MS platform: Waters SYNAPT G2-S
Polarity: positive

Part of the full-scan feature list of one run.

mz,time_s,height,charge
370.159,261,1.6e3,-
365.143,261,9.4e2,-
512.197,261,5.9e2,-
432.206,261,5.5e2,-
526.758,261,5.5e2,-
132.102,263,3.5e3,-
181.097,263,2.0e3,-
225.124,263,1.9e3,-
194.118,263,1.1e3,-
267.077,263,9.8e2,-
329.183,263,9.6e2,-
417.246,263,9.3e2,-
173.129,263,7.8e2,-
362.087,263,6.4e2,-
141.066,263,5.5e2,-
457.190,263,5.5e2,-
435.207,263,5.3e2,-
261.144,264,3.4e3,1
315.095,264,1.8e3,-
403.075,264,1.2e3,-
330.167,264,9.6e2,-
302.170,264,8.8e2,-
363.128,264,7.5e2,-
523.023,264,7.2e2,-
293.113,265,1.0e3,-
177.948,265,9.6e2,-
371.234,265,6.9e2,-
203.053,265,6.8e2,-
282.119,266,6.7e3,-
150.078,266,1.6e3,-
528.227,266,6.3e2,-
486.258,266,5.3e2,-
272.161,266,5.2e2,-
146.118,266,5.0e2,-
168.100,267,8.6e2,-
261.086,267,8.4e2,-
666.701,267,7.5e2,-
312.154,267,6.9e2,-
128.107,267,6.9e2,-
375.187,268,2.1e3,-
351.801,268,1.1e3,-
439.655,268,6.7e2,-
518.191,268,6.2e2,2
506.239,268,5.2e2,-
475.737,269,1.4e3,-
300.839,269,1.0e3,-
413.266,269,6.8e2,1
372.177,269,6.1e2,-
257.161,269,5.8e2,-
317.494,270,1.6e3,3
426.801,270,1.4e3,-
426.203,270,9.9e2,2
232.154,270,7.1e2,-
376.179,270,6.4e2,-
486.729,270,5.2e2,-
316.186,271,1.3e3,-
362.154,271,5.3e2,-
485.244,271,5.1e2,-
161.971,271,5.1e2,-
308.171,272,1.9e3,-
384.137,272,5.8e2,-
172.943,272,5.5e2,-
251.150,273,2.9e3,1
113.964,273,1.2e3,-
303.133,273,8.2e2,-
512.205,273,6.4e2,-
281.149,275,2.5e3,1
284.149,275,1.6e3,1
368.145,275,1.1e3,-
324.153,275,9.0e2,-
390.127,275,7.9e2,-
436.759,275,7.7e2,-
356.666,275,7.0e2,2
130.050,275,6.2e2,-
395.225,275,5.2e2,-
332.131,276,1.3e3,-
304.150,276,8.3e2,-
406.810,276,6.6e2,-
448.782,276,5.4e2,-
357.173,276,5.0e2,-
372.116,277,2.2e3,1
356.218,278,1.0e3,-
247.119,278,8.9e2,-
275.102,278,8.0e2,-
311.074,278,7.2e2,-
676.655,278,6.0e2,-
431.215,278,5.4e2,-
390.186,279,4.4e3,1
453.191,279,5.9e2,-
114.055,279,5.0e2,-
404.192,280,4.6e3,1
263.097,280,4.5e3,1
320.122,280,2.2e3,-
235.108,280,1.4e3,-
412.169,280,1.3e3,1
169.097,280,7.2e2,-
183.113,280,5.8e2,-
309.102,280,5.4e2,-
250.116,281,5.6e3,1
350.134,281,7.8e2,-
223.107,282,2.4e3,-
245.090,282,2.1e3,-
257.090,282,9.5e2,-
195.959,282,6.1e2,-
505.210,282,5.8e2,-
294.144,282,4.9e2,-
209.092,283,6.0e3,1
306.852,283,2.8e3,-
398.154,283,1.7e3,-
376.172,283,1.2e3,-
446.225,283,8.0e2,-
469.193,283,4.9e2,-
266.139,284,2.4e3,-
326.132,284,1.9e3,-
396.140,285,2.1e3,-
237.123,285,1.5e3,-
468.207,285,9.9e2,-
357.213,285,7.1e2,-
418.122,285,6.9e2,-
251.125,285,6.6e2,-
171.113,285,6.3e2,-
454.192,285,5.0e2,-
348.176,287,2.4e3,-
370.158,287,2.0e3,-
330.166,287,1.9e3,-
237.085,287,1.5e3,-
383.059,287,1.3e3,-
197.093,287,9.7e2,-
377.189,287,9.4e2,-
344.181,287,7.0e2,-
259.149,287,7.0e2,-
179.981,287,6.3e2,-
291.098,288,1.2e3,-
232.154,288,1.0e3,-
517.297,288,9.6e2,-
389.148,288,6.7e2,-
326.173,288,6.3e2,-
519.236,288,5.1e2,-
127.039,289,1.5e3,-
333.155,289,1.3e3,-
366.174,289,5.2e2,-
268.126,290,8.3e2,-
445.179,290,7.1e2,-
416.286,290,6.9e2,-
447.206,290,5.6e2,-
568.730,290,5.3e2,-
425.193,290,5.0e2,-
312.130,291,2.4e3,-
488.983,291,1.6e3,-
646.316,291,1.6e3,1
323.661,291,1.5e3,2
334.652,291,1.4e3,-
630.913,291,1.1e3,-
320.184,291,8.7e2,-
289.117,291,8.6e2,-
313.080,291,8.5e2,-
608.931,291,7.6e2,-
193.927,291,6.7e2,-
378.988,291,6.5e2,-
482.967,291,5.6e2,-
360.115,291,5.1e2,-
369.034,292,5.2e3,-
475.179,292,3.4e3,1
443.202,292,1.6e3,1
391.015,292,1.4e3,-
271.066,292,9.9e2,-
193.930,292,5.7e2,-
370.050,292,5.5e2,-
363.017,292,5.4e2,-
279.134,292,5.0e2,-
338.132,293,2.5e3,-
423.195,293,1.3e3,-
510.964,293,6.7e2,-
253.152,293,5.1e2,-
407.181,293,5.1e2,-
322.137,294,1.8e3,-
390.187,294,1.5e3,-
436.756,294,6.7e2,-
455.175,294,6.0e2,-
316.186,295,2.9e3,-
219.134,295,1.3e3,-
241.117,295,1.1e3,-
212.092,295,1.1e3,-
311.124,295,9.5e2,-
336.117,295,7.3e2,-
419.211,295,6.7e2,-
176.074,295,6.7e2,-
524.199,295,5.6e2,-
391.198,295,5.3e2,-
534.182,295,5.2e2,-
245.150,295,5.0e2,-
303.096,296,2.6e3,1
320.123,296,1.5e3,-
412.172,296,1.0e3,-
342.108,296,9.7e2,-
411.181,296,8.2e2,-
441.195,296,6.0e2,-
377.191,297,2.0e3,-
326.182,297,1.4e3,-
500.280,297,6.4e2,-
